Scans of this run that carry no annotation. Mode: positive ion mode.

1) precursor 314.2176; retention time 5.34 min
strong (>30%): 175.0657 188.0810 312.2162 314.2187
medium (5-30%): 71.0523 119.0770 146.0614 147.0730 161.0519 162.0565 162.1296 170.0715 172.0739 174.0529 175.8571 176.0654 183.1068 184.0787 185.0835 186.0640 187.0611 199.0336 200.0691 202.0938 209.0761 214.0828 217.0401 227.0922 244.1403 245.1074 257.7915 262.0770 263.1176 278.1349 296.3260

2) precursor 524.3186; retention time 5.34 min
strong (>30%): 211.1335 357.1899 381.2627
medium (5-30%): 85.0307 153.1274 169.0585 171.1398 175.0550 187.0561 203.0140 204.0194 270.1835 281.1621 294.2765 307.0303 341.1222 358.2089 382.2495 383.2471 385.1963 435.2656 444.2884 481.0757 521.3264

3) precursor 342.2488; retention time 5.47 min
strong (>30%): 72.0823 146.0571 158.0972 162.0488 170.0900 171.1057 175.0671 176.0656 184.0746 186.0588 200.0966 202.1064 268.1594 339.2536 340.2351
medium (5-30%): 147.0680 159.0765 188.0742 194.1010

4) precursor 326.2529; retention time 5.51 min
strong (>30%): 159.0686 172.0791 184.0750 185.0806 190.0284
medium (5-30%): 128.0529 168.0757 173.0873 186.0949 186.2340 191.0314 212.1103 253.1156 255.1276

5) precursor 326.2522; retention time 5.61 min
strong (>30%): 184.0756 326.2505
medium (5-30%): 159.0675 168.0844 172.0765 185.0825 198.0892
weak (<5%): 78.0285 98.9790 121.0330 129.0506 130.0808 146.0294 147.0451 149.1394 169.0776 186.0907 203.0290 215.7844 221.0693 245.0744 254.1296 271.1281 282.2010 298.2162

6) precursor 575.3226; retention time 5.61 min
strong (>30%): 379.1732
medium (5-30%): 149.0149 233.1181 373.8111 380.1756 381.1799
weak (<5%): 104.9970 229.1213 287.1805 407.2090 529.3235

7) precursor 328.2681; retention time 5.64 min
strong (>30%): 328.2657
medium (5-30%): 159.0678 172.0777 173.0807 184.0747 185.0828 326.2473
weak (<5%): 88.0250 121.0960 148.1058 158.0653 158.9844 160.0106 160.0733 168.0843 174.0849 175.0640 186.0916 198.0911 199.0702 203.1197 204.7764 213.0774 214.1207 225.1154 228.1424 237.1209 246.1271 256.1677 263.1211 270.1571 274.1425 284.2067 284.7012 285.1962 305.8374

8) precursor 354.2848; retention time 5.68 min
strong (>30%): 160.0668 172.0771 224.1024 228.1377 352.2647
medium (5-30%): 159.0603 173.0741 174.0935 184.0744 186.0863 242.1528 270.1776 273.1298 297.7644 326.1737

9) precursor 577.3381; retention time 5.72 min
strong (>30%): 379.1711 407.1996
medium (5-30%): 104.9955 215.1018 233.1132 234.1167 234.2630 243.1396 261.1494 361.1636 380.1696 393.1692 405.6660 408.2090 447.2632 575.4012

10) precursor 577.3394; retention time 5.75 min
strong (>30%): 379.1714 380.1816 407.2122
medium (5-30%): 149.0225 165.0486 226.9456 233.1426 243.1360 261.1488 285.1530 381.1734 537.2717 561.3679 575.4399 577.3375

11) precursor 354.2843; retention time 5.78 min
strong (>30%): 354.2796
medium (5-30%): 159.0750 172.0782 198.0904
weak (<5%): 171.0052 175.0718 184.0827 186.0896 187.0999 201.1524 212.1100 215.1192 217.1997 284.2165 352.2596

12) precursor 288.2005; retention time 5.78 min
strong (>30%): 175.0639 186.0555 286.1799 288.1970
medium (5-30%): 129.0573 146.0645 147.0629 159.0710 177.0679 184.0914 188.0756 190.0897 210.0911
weak (<5%): 176.0727 189.0804 193.1071 198.0904 200.0690 204.0921 239.8862 248.1504

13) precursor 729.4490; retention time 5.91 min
strong (>30%): 315.1102 437.3287 438.3215 729.4490
medium (5-30%): 169.0607 239.1601 253.0854 257.1681 268.2011 286.1870 333.1325 355.2884 363.1775 385.2234 386.2110 399.2086 427.3633 440.3211 531.2826 560.3560 583.3738 584.3926 585.3905 625.4097 636.8914 719.4180
weak (<5%): 410.1591 532.2925

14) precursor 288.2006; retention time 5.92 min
strong (>30%): 288.1986
medium (5-30%): 175.0629 176.0604 186.0577 188.0675 189.0807 216.1118 286.1882
weak (<5%): 130.0588 143.0758 146.0571 147.0688 159.0604 160.0668 162.0568 174.0532 187.0595 198.0918 199.0699 200.0650 201.0715 202.0941 246.7972 282.1897

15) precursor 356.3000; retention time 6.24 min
strong (>30%): 172.0791 354.2745
medium (5-30%): 93.0766 159.0700 270.1873

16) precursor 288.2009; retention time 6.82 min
strong (>30%): 175.0650 186.0627 286.1832 288.2004
medium (5-30%): 106.0641 116.0501 118.0777 146.0589 159.0684 174.0582 177.0598 180.0750 184.0873 188.0697 189.0838 195.1769 200.0734 202.0890 214.1297 216.0930 217.1155

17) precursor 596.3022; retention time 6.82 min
strong (>30%): 596.2995
medium (5-30%): 175.0637 186.0689 197.9652 300.1671 313.2723 316.2238 339.2927 527.4030 593.3753
weak (<5%): 324.2885 497.2920

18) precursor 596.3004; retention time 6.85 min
strong (>30%): 596.2988
medium (5-30%): 123.1103 159.0444 265.2656 288.1965 316.2469 325.8979 327.3264 341.2880 412.2018 441.2048 497.2940 529.3817 554.3823 593.4764

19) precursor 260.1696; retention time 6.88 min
strong (>30%): 175.0639
medium (5-30%): 116.0498 133.0779 146.0644 147.0667 162.0564 176.0599 186.0510 187.0610 188.0695 243.1650 258.1496

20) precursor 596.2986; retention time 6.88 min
strong (>30%): 596.2937
medium (5-30%): 81.0636 211.0715 256.2278 286.1539 313.2701 315.2263 327.3367 339.3171 538.4081 593.4204
weak (<5%): 312.2457 538.3046 578.5768

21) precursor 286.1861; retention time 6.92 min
strong (>30%): 175.0617 186.0574 200.0775
medium (5-30%): 134.0574 146.0604 147.0675 159.0681 169.1013 170.0725 174.0592 175.1333 176.0744 184.0833 187.0554 188.0702 189.0799 192.0629 198.0899 199.0600 213.1133 214.0822 217.0958

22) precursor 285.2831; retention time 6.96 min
strong (>30%): 175.0645 186.0540 188.0744 200.0621 202.0936 214.0826
medium (5-30%): 104.9573 116.0567 132.0798 146.0602 147.0676 174.0611 184.0826 187.0583 197.1047 198.0912 244.0505

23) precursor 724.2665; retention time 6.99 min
strong (>30%): 683.2314 684.2324 685.2300
medium (5-30%): 333.0473 359.0466 399.0793 667.2004 668.2052 669.1990 686.2303
weak (<5%): 241.1887 279.1099 349.0524 361.0490 381.0693 401.0776 415.1117 417.1100 433.1204 549.2135 605.2635 627.1647 628.1630 629.1646 721.3608

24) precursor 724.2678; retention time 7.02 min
strong (>30%): 683.2330 684.2341 685.2288
medium (5-30%): 359.0486 415.1053 627.1632 667.2007 668.2112 669.1932 686.2298 721.3511 722.3555
weak (<5%): 223.0434 242.1942 261.1586 263.0814 281.0933 331.0484 334.0358 335.0349 349.0706 351.1248 361.0517 371.0654 403.1089 416.1073 417.1052 426.7421 433.1021 435.1264 441.0148 452.1003 493.1570 605.2758 611.1224 629.1599

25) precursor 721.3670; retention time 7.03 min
strong (>30%): 683.2322
medium (5-30%): 333.0298 359.0604 397.0789 403.1117 627.1688 667.1992 684.2294 685.2451
weak (<5%): 190.0716 223.0530 246.1456 251.0702 263.0781 271.0782 279.1129 317.0390 319.1308 334.0591 337.1535 352.1458 360.0526 399.0747 403.9585 415.1144 433.1194 447.9086 449.0425 493.1572 582.3842 589.2805 611.1431 667.4896 669.1869 701.2438 702.2673

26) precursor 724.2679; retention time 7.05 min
strong (>30%): 683.2347 685.2329
medium (5-30%): 359.0403 399.0776 627.1719 667.2008 668.2082 669.2008 684.2380 686.2342
weak (<5%): 226.9434 279.1067 333.0336 361.0504 367.0727 401.0775 415.1144 416.1070 417.1087 420.9953 433.1150 435.1165 549.2188 611.1295 629.1724 687.2127 721.3601 722.3736

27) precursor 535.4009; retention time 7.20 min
strong (>30%): 223.1315 226.9440 434.1870
medium (5-30%): 90.9762 106.9515 188.0729 279.1602 354.1096 378.1833 388.2279 532.3658 532.5139 533.3588

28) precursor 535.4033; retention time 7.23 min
strong (>30%): 223.1297 279.1541
medium (5-30%): 182.1578 224.1359 257.1747 313.2740 314.2719 335.2583 369.1857 388.8924 494.3907 497.3324 533.3981

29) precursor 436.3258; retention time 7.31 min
strong (>30%): 436.3246
medium (5-30%): 381.2532 399.3481
weak (<5%): 380.2209

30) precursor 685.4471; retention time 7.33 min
strong (>30%): 685.4388
weak (<5%): 162.1462 327.0725 458.5088 552.3277 634.6254 649.6633 663.2838

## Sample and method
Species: Pseudomonas aeruginosa
Mass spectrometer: microTOF LC
Run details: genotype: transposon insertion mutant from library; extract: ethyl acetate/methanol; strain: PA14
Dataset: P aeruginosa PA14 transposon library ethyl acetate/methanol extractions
